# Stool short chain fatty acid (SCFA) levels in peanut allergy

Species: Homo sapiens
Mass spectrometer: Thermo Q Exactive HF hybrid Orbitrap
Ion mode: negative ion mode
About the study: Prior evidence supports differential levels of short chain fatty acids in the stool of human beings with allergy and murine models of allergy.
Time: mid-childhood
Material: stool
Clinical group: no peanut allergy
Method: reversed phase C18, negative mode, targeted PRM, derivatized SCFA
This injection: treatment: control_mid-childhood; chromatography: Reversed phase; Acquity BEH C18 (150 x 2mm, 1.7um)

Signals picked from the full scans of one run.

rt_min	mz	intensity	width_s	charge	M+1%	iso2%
7.09	304.914	3.4e4	225	-	-	-
7.09	181.051	2.3e4	6	-	-	-
7.09	154.927	2.0e4	43	-	-	-
7.09	171.957	1.6e4	14	-	-	-
7.09	197.975	1.5e4	2	-	-	-
7.09	298.106	3.1e4	2	-	-	-
7.09	204.052	2.7e4	2	-	-	-
7.09	150.946	2.6e4	122	-	-	-
7.09	194.093	2.5e4	8	-	-	-
7.09	233.104	2.2e4	1	-	-	-
7.09	276.060	2.0e4	4	-	-	-
7.09	159.040	1.5e4	8	-	-	-
7.09	174.914	1.3e4	3	-	-	-
7.10	195.052	3.5e4	6	-	-	-
7.10	174.030	2.8e4	2	-	-	-
7.10	233.079	2.7e4	7	-	-	-
7.10	207.065	2.6e4	4	-	-	-
7.10	266.090	2.4e4	2	-	-	-
7.10	243.088	2.0e4	3	-	-	-
7.10	315.121	2.0e4	2	-	-	-
7.10	226.110	1.9e4	5	-	-	-
7.10	197.083	1.8e4	6	-	-	-
7.10	316.116	1.7e4	2	-	-	-
7.10	219.099	1.7e4	6	-	-	-
7.10	245.068	1.7e4	2	-	-	-
7.10	206.104	1.7e4	6	-	-	-
7.10	151.025	1.6e4	7	-	-	-
7.10	261.099	1.5e4	2	-	-	-
7.10	179.045	1.5e4	2	-	-	-
7.10	207.052	4.2e4	6	-	-	-
7.10	269.116	3.8e4	2	-	-	-
7.10	191.929	1.7e4	8	-	-	-
7.10	288.110	1.6e4	2	-	-	-
7.10	339.132	1.3e4	2	-	-	-
7.10	197.058	1.3e4	2	-	-	-
7.11	187.073	2.6e4	2	-	-	-
7.11	305.101	2.0e4	6	-	-	-
7.11	153.049	1.9e4	1	-	-	-
7.11	252.903	1.4e4	10	-	-	-
7.12	294.953	2.7e4	205	-	-	-
